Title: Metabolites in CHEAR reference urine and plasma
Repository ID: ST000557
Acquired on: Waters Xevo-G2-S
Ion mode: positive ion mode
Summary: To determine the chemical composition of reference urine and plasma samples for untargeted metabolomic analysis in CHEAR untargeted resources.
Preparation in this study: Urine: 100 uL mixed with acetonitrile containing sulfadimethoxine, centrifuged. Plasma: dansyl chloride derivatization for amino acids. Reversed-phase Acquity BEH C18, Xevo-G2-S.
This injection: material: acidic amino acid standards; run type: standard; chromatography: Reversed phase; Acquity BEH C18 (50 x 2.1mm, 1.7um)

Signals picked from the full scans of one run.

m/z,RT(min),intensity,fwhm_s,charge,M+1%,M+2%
1178.481,8.32,2.8e2,25,1,27,-
172.113,8.32,2.5e2,6,-,-,-
583.228,8.32,1.9e2,14,-,-,-
271.964,8.32,1.9e2,6,-,-,-
559.315,8.32,1.7e2,11,-,-,-
539.243,8.32,9.9e1,4,-,-,-
1136.529,8.32,8.2e1,7,-,-,-
425.150,8.32,6.4e1,15,-,-,-
556.168,8.34,1.3e3,22,-,-,-
579.282,8.34,1.0e3,14,-,-,-
425.186,8.34,4.0e2,14,-,-,-
1113.616,8.34,3.3e2,13,-,-,-
149.019,8.34,2.2e2,5,-,-,-
1177.538,8.34,1.8e2,5,-,-,-
136.080,8.34,1.5e2,17,-,-,-
579.215,8.35,3.2e2,32,-,-,-
556.100,8.37,4.5e2,10,-,-,-
102.036,8.37,3.1e2,8,-,-,-
168.083,8.37,1.5e2,7,-,-,-
398.196,8.37,1.0e2,9,-,-,-
556.079,8.39,2.4e2,8,-,-,-
172.112,8.39,2.4e2,10,-,-,-
1156.532,8.39,1.9e2,4,-,-,-
1155.474,8.39,1.6e2,6,-,-,-
190.047,8.39,1.6e2,14,-,-,-
1111.603,8.40,1.5e3,5,-,-,-
257.007,8.40,7.9e2,13,-,-,-
559.267,8.40,6.2e2,5,-,-,-
1177.474,8.40,2.2e2,14,-,-,-
193.047,8.40,2.2e2,8,-,-,-
120.081,8.40,1.7e2,8,-,-,-
301.069,8.40,1.1e2,9,-,-,-
576.226,8.40,9.7e1,9,-,-,-
557.217,8.42,1.4e3,12,-,-,-
1111.450,8.42,8.9e2,8,-,-,-
274.025,8.42,5.6e2,6,-,-,-
556.124,8.42,4.7e2,25,-,-,-
154.066,8.42,4.1e2,27,-,-,-
1113.469,8.42,3.2e2,17,-,-,-
510.272,8.42,1.6e2,12,-,-,-
